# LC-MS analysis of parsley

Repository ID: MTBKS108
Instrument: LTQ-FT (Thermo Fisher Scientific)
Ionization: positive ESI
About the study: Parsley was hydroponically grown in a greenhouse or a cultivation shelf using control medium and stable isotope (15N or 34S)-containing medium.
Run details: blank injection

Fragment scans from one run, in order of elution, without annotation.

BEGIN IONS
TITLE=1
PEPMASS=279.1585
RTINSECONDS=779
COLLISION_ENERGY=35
149.0372 29
166.9849 21
201.0259 3
204.8996 100
219.9919 3
236.9341 4
237.9435 32
261.0228 27
END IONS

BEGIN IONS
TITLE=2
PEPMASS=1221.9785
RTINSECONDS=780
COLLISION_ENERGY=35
554.0740 4
614.3527 3
644.1338 2
666.2439 5
754.2921 3
767.3286 4
778.2588 3
859.3451 3
866.1459 10
878.2385 10
879.0282 3
890.3485 8
958.2520 4
978.2614 16
979.2406 6
990.1031 33
1069.9069 11
1090.1879 100
1091.1007 3
1204.5249 3
END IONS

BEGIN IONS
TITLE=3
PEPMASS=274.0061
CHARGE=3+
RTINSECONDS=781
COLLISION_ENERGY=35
120.8275 5
151.2067 10
163.0087 25
175.1881 13
177.3547 5
185.9021 5
191.3405 13
215.1689 14
217.2874 17
229.1977 8
230.1914 19
232.0420 11
233.0308 79
238.1946 5
246.4757 24
251.0042 17
253.1828 24
255.3322 26
255.9377 100
258.1456 19
259.4426 5
292.9774 10
END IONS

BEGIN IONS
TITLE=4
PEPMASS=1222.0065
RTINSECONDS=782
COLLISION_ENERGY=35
654.1848 5
758.1088 2
766.0713 2
778.1329 6
866.1125 5
867.1908 3
878.2166 23
879.1605 10
880.1681 3
890.1538 23
970.2451 5
978.0295 29
979.3330 8
990.1807 54
991.0803 5
1090.0938 100
1091.0454 9
1108.1807 4
1215.0605 3
END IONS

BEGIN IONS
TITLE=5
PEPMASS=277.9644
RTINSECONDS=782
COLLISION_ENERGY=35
183.1967 2
235.1353 100
236.1689 29
237.0240 31
250.0362 5
259.1662 9
259.9514 10
260.7103 3
END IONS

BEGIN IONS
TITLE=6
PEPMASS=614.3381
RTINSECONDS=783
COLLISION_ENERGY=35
226.8645 6
287.2162 8
459.3339 9
486.9633 11
509.4146 2
541.0270 16
544.9232 3
550.5173 6
552.8272 100
572.9781 4
578.0217 6
587.0325 4
595.9556 13
596.6126 10
598.8305 8
END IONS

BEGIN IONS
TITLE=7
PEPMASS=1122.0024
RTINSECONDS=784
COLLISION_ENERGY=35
666.1182 3
666.9047 5
678.3469 6
767.2073 6
778.2917 19
779.2146 7
790.1804 5
858.1720 3
878.1525 43
879.2163 4
890.1074 21
891.4004 5
990.1719 100
991.2264 20
1104.8499 2
END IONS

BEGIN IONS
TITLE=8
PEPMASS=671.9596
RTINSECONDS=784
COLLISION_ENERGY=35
523.0235 57
595.6949 45
625.0933 59
626.9805 37
628.7692 42
631.8934 70
644.2281 64
645.3114 25
653.1329 21
653.8401 93
654.8441 100
END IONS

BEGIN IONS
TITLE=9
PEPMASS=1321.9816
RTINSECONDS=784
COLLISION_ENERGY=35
632.1257 2
634.2306 3
754.9813 9
766.0263 7
846.0455 4
866.2639 3
878.1682 12
970.0438 3
978.1182 38
979.1338 13
990.0649 21
991.2003 4
1058.0592 7
1070.1671 3
1078.1592 22
1078.9392 5
1090.2344 76
1091.1582 8
1107.8849 3
1170.0066 5
1190.1769 100
1191.0269 8
END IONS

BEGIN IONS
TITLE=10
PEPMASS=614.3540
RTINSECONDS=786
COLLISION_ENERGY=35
365.2461 25
490.9378 8
533.5723 14
534.6201 13
571.9164 9
572.7501 100
578.7670 24
583.9276 33
585.7963 31
588.6846 33
590.8495 51
596.0605 64
597.4476 10
END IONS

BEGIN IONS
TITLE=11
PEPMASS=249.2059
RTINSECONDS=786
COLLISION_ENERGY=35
101.0605 2
114.9583 26
117.0450 12
173.0439 100
174.9550 16
193.1044 13
202.9612 12
208.1215 7
208.8957 4
216.9994 2
221.0775 9
231.0562 27
END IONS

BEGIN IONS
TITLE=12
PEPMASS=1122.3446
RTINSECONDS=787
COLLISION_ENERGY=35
532.9934 3
546.0043 2
646.1505 3
666.4078 4
667.2527 3
678.2203 6
766.9756 4
778.1053 14
779.2129 5
787.1363 3
790.1970 7
856.8646 3
878.1407 28
879.3306 5
890.2397 26
891.2367 9
970.2448 7
990.1792 100
991.3065 21
1060.6403 2
1069.2939 2
1094.5164 2
END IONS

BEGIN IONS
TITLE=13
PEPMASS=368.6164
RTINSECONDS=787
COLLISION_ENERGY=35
149.1082 9
198.7793 6
269.3018 8
277.8430 6
279.8686 7
309.3304 12
312.1214 10
323.0476 20
323.7330 5
325.3138 17
327.2345 100
328.0201 34
331.3792 13
340.4058 17
341.7404 8
343.0779 13
346.1836 6
349.8720 26
350.8542 34
352.0678 11
353.0636 9
360.9168 11
END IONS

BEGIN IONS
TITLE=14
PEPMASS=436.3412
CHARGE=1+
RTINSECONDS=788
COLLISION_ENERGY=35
391.0049 100
394.9550 5
395.8972 3
418.0497 3
END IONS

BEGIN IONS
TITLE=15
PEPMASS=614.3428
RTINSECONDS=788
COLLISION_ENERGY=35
358.3434 22
403.8391 21
407.7442 33
445.4022 43
468.1140 10
469.5592 12
524.7647 41
552.9883 20
587.8727 18
591.4477 100
594.2890 31
595.7753 35
596.7836 16
END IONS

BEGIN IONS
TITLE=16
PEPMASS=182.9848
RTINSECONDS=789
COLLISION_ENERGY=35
141.8792 100
159.8789 2
165.0018 3
END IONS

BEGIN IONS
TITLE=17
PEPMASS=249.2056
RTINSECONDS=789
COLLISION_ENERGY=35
101.0561 6
114.0991 3
114.9865 28
117.0167 16
132.8802 2
173.0734 100
174.8268 5
193.1887 7
203.1202 18
204.9129 4
207.9199 13
209.0100 6
221.1170 3
230.8908 24
231.8609 3
232.9769 2
END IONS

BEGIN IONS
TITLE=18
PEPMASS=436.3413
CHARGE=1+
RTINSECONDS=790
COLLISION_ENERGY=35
148.9573 7
259.9723 5
278.8669 3
340.0646 2
391.1823 100
395.9258 3
403.1158 3
406.4066 3
417.9274 17
419.3889 2
427.9494 3
END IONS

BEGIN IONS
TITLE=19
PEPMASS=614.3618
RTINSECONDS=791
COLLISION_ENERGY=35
469.8304 42
553.1276 33
566.5332 39
569.4969 22
572.5445 27
585.8397 52
590.0933 35
593.6807 100
595.4550 33
596.1392 31
600.0801 18
604.7031 9
END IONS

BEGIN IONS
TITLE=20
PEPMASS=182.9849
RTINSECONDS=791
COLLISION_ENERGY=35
141.9660 100
165.0335 2
END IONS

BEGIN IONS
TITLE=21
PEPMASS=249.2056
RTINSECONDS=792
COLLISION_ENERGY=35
100.8901 6
116.9714 14
132.8544 3
172.9984 100
174.9742 4
193.1469 2
203.1168 9
205.0424 4
207.9720 7
209.0665 8
221.1900 3
230.9609 19
END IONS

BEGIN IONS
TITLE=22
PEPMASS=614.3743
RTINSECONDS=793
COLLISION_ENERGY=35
336.0222 20
403.3695 26
552.9044 6
569.4943 27
570.7302 62
573.0319 57
573.9847 21
578.6630 10
591.8270 12
594.0059 12
595.0629 27
595.9164 100
596.5999 12
600.2590 11
END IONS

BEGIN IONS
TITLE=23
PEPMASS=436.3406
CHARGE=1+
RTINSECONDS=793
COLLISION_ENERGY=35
149.0467 3
391.0093 100
409.0102 2
417.8377 8
END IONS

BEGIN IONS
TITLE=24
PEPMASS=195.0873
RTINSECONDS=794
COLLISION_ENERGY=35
89.0710 4
133.0680 6
138.0043 100
138.9829 2
149.0745 2
151.0822 7
153.0019 2
163.1087 2
177.0021 43
END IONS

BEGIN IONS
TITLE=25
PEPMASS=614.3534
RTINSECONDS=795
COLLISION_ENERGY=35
329.9792 15
448.6569 14
460.3011 8
500.8771 38
508.1503 12
517.9767 13
532.9991 74
534.7433 38
568.5181 9
569.4990 13
570.6926 26
573.3601 46
594.4144 42
595.6317 100
596.5571 31
605.8268 61
END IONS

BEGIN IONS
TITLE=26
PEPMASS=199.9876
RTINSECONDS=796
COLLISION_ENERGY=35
158.8608 100
182.0292 8
END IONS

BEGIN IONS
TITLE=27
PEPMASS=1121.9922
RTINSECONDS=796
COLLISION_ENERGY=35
667.2411 5
678.1126 7
679.1030 3
766.1025 6
767.1417 7
778.1693 8
779.2642 4
790.1792 14
858.0480 4
870.0996 3
878.2039 31
879.2096 9
890.1143 49
891.6365 4
990.1688 100
991.1641 14
1085.1824 3
1101.7031 2
END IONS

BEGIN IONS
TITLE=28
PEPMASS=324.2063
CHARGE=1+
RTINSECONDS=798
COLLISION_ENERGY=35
212.1139 3
268.1609 100
END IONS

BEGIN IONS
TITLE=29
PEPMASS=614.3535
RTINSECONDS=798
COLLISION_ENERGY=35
287.8386 88
350.3706 26
465.1555 18
508.5168 11
551.7701 23
559.0181 19
567.6944 10
572.0758 26
572.8651 81
595.8452 100
597.1130 49
603.8416 88
END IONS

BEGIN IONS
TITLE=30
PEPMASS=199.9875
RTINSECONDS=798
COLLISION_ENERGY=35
158.9425 100
181.9173 8
END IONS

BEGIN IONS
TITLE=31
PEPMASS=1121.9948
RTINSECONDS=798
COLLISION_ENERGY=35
443.2515 5
578.0179 6
655.2999 3
658.1558 3
666.2158 5
687.1551 3
747.1923 2
766.1078 4
767.2914 3
778.0859 21
779.3287 2
790.2635 4
866.2804 2
878.1777 36
879.1569 11
890.2482 31
891.0775 10
969.9460 3
990.1016 100
991.1731 12
END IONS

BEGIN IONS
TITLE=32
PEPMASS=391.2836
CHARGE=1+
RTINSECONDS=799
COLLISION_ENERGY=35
148.9883 100
149.9598 59
167.1742 25
167.9524 8
271.2493 20
279.0408 23
280.0858 16
280.7849 10
306.8502 9
313.1975 8
328.9855 6
346.1971 6
347.3572 31
348.9422 8
350.8764 19
363.4400 8
364.1784 7
365.0745 20
371.9994 12
373.8849 28
375.2238 36
376.6530 19
END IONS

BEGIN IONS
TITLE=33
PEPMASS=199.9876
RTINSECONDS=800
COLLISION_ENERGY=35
111.0200 3
158.9447 100
181.9539 9
END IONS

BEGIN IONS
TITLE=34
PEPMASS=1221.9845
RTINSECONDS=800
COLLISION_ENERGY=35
448.0367 2
667.2585 3
745.8214 5
758.1722 8
765.9352 8
777.9923 7
866.0472 6
878.1194 29
879.2349 5
890.1830 21
935.1558 4
957.8436 6
978.1016 31
978.9802 6
990.1228 77
991.0148 6
1090.1958 100
1091.2072 12
1111.8280 3
END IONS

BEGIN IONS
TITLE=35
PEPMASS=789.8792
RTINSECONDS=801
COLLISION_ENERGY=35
714.2338 58
745.0285 17
761.8539 29
764.8221 36
771.4650 100
772.2248 82
774.6598 9
END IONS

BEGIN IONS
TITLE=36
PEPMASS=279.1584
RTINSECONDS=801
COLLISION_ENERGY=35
148.9741 39
166.9798 21
201.1605 7
204.9416 100
207.1750 2
235.0655 7
237.1708 6
237.9634 19
255.3060 3
260.9250 22
276.0404 3
END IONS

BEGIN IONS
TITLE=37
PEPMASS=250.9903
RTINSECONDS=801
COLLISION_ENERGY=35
115.9425 3
116.9656 4
136.1341 6
138.9966 2
145.1658 2
150.9176 3
173.9396 6
174.9139 19
181.1364 4
193.1866 5
205.0560 4
209.0286 21
209.9536 26
215.2685 7
222.9632 8
226.7772 2
227.7743 5
231.9452 3
232.9869 100
233.9875 3
234.8306 6
236.2289 2
END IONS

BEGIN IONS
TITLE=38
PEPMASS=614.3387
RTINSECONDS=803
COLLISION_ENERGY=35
345.8615 16
353.2034 68
357.3116 24
419.7804 22
436.8373 58
478.8613 28
484.8400 41
556.9584 11
559.9547 48
567.9869 60
572.6597 10
577.7480 35
578.8065 27
595.9943 42
614.3387 100
END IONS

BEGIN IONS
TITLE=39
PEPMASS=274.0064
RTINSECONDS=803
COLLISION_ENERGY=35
118.9502 11
128.0253 7
143.0741 14
149.1214 8
162.9829 13
171.1177 14
172.9701 8
181.1641 12
184.9652 5
187.1340 20
191.1205 4
199.2283 5
201.1790 19
206.1566 8
216.0399 11
223.9936 5
228.1865 26
231.0352 11
232.9118 100
245.0078 11
250.8840 34
256.1053 60
END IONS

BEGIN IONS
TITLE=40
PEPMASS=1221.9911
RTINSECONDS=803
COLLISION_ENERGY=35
453.9437 3
543.1528 2
554.4708 3
654.1904 7
655.0671 4
758.3724 4
766.0236 4
767.1476 6
775.9216 2
777.9348 15
846.5118 4
865.8579 2
878.1982 33
890.1809 15
958.2401 6
969.9531 4
978.2554 25
979.0654 4
990.2191 65
1070.4036 12
1090.2155 100
1193.6692 5
END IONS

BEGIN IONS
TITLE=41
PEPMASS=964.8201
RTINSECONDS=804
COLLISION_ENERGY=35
573.8779 9
856.4882 24
898.8244 18
909.7322 100
918.7154 54
938.3751 46
947.6563 45
962.5210 58
END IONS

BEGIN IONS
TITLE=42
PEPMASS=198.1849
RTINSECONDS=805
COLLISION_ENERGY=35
67.0486 16
69.0577 49
79.0333 24
81.0309 62
82.9887 100
85.0864 15
86.0801 18
92.9280 52
94.9999 68
96.9657 100
100.0529 41
107.0036 71
109.0620 15
111.0693 44
114.0869 38
121.1096 60
124.9979 25
128.1726 27
135.0918 15
156.8125 69
163.1740 18
180.0255 51
END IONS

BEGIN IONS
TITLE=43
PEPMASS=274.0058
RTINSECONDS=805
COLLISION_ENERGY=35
95.0650 18
135.1630 7
143.1326 3
146.9084 3
148.9877 2
150.9976 7
213.9829 5
217.1646 22
217.8854 4
228.1328 10
230.2806 41
231.2456 4
233.1501 76
245.2323 7
250.9417 7
255.1851 100
256.0894 64
258.3040 4
259.2704 12
END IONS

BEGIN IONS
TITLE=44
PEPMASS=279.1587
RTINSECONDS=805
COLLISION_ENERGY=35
148.9322 27
166.1783 3
167.0009 20
204.2515 8
204.9782 100
221.1180 4
233.2055 3
235.0778 3
235.7968 2
237.9535 28
243.2352 4
251.1721 4
261.0757 14
264.0061 2
END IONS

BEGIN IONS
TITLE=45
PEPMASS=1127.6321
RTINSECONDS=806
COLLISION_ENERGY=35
1065.4424 38
1095.5111 100
1103.9031 79
1109.7185 20
END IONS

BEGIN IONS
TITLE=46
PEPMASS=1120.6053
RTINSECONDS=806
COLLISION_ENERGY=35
878.1085 100
1062.9739 32
1102.2495 28
1104.3239 60
END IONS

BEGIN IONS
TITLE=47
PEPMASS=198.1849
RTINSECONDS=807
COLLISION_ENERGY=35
67.0069 16
69.0330 55
70.9973 12
72.0221 20
78.9874 22
81.0416 63
83.0338 82
85.9832 15
92.9418 40
94.9788 53
97.0501 100
100.0683 41
107.0278 67
109.0043 17
110.9563 36
114.1203 38
121.1426 54
125.0942 24
128.1378 23
142.1437 15
157.0594 32
180.0809 37
END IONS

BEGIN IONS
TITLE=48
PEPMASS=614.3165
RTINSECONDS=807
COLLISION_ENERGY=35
444.1236 34
470.2394 68
534.7006 15
552.8206 32
558.7505 42
568.8959 44
570.9730 26
572.4839 89
575.9031 59
582.8363 49
590.3469 37
592.7587 100
593.8982 38
594.6902 10
595.7537 53
596.3857 18
606.4584 15
END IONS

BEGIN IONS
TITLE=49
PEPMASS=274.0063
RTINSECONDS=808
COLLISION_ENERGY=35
131.1712 7
137.0022 3
149.1377 9
178.2039 5
189.0850 14
190.2352 2
192.0235 3
198.9606 4
200.1214 10
201.9521 3
230.0246 10
232.9859 100
241.1407 6
245.9421 21
250.3105 11
251.0450 18
256.2881 57
259.1662 24
END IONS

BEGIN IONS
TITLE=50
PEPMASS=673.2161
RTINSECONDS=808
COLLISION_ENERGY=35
560.2903 29
568.1562 100
586.7674 60
594.0812 42
599.8937 37
626.8985 38
646.9349 26
653.3506 23
653.9612 28
665.2014 34
END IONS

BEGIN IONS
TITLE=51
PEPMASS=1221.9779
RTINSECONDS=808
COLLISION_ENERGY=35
452.1669 3
745.9431 7
766.0817 3
778.1516 12
797.4041 3
866.1495 4
878.1759 27
879.0658 5
890.0983 20
970.3187 4
978.0581 16
978.9828 3
979.5953 2
990.1036 54
1070.1743 3
1090.1361 100
1091.1536 4
END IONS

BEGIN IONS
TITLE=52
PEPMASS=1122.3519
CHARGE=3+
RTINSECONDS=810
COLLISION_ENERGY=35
634.0742 3
646.2450 2
666.1266 8
678.1094 3
745.9938 4
766.2371 3
767.0878 4
775.4365 4
778.2180 9
779.3680 3
790.2238 3
859.0370 6
878.0753 23
879.0521 9
890.1648 24
891.1300 6
970.2667 2
990.1414 100
991.1682 11
1075.3905 2
END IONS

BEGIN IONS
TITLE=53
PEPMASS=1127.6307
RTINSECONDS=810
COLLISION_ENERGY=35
994.9377 100
END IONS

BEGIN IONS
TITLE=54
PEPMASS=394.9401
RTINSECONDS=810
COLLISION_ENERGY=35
151.0448 8
179.0021 6
213.2528 8
223.2072 29
238.9766 7
255.2672 6
265.2810 7
283.1381 7
306.2236 9
313.1170 5
322.0371 7
338.2022 5
339.0170 12
349.2414 44
351.0786 7
353.7942 100
367.8407 11
376.8531 44
379.2138 24
380.1774 10
END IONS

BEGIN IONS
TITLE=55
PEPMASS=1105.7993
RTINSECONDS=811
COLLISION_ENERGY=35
874.5968 93
1059.5663 39
1084.1528 100
1087.6293 48
END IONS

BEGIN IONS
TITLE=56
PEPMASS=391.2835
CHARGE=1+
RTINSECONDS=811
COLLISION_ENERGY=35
120.9812 6
149.0342 100
150.0067 52
165.1242 3
167.2082 13
168.1080 20
222.2330 8
261.7950 5
264.1958 6
280.2232 5
337.0995 12
348.1888 8
350.9395 8
364.0312 6
368.8508 2
375.3390 11
377.3578 9
379.3708 3
END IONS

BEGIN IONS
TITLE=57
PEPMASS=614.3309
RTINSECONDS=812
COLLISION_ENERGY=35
285.0692 19
510.8663 13
568.1011 81
569.0004 36
572.9118 100
573.8592 83
585.3909 48
595.1162 51
596.7065 28
599.7316 35
END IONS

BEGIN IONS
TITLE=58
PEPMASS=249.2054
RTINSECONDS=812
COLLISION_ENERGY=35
101.0459 3
114.9218 37
117.0805 14
133.1080 4
173.1423 100
175.0567 14
193.0436 8
202.9978 7
204.9576 6
207.8317 8
208.9225 5
221.0620 4
231.0619 33
232.2151 3
233.0027 2
END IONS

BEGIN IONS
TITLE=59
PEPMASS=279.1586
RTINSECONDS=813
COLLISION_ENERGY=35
149.0253 43
166.9538 23
201.1821 3
204.8836 100
237.2202 4
238.0219 35
238.7751 2
243.0764 3
260.9462 19
261.8595 4
END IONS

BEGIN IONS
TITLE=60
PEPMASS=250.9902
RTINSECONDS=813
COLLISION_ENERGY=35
98.8736 3
135.9592 7
137.0396 4
151.1336 3
172.9349 3
173.9542 6
175.0175 24
180.0522 7
191.1329 2
192.9689 2
195.1370 6
209.0423 26
210.0305 34
215.0337 3
223.0620 7
228.0804 6
232.9893 100
234.9692 9
END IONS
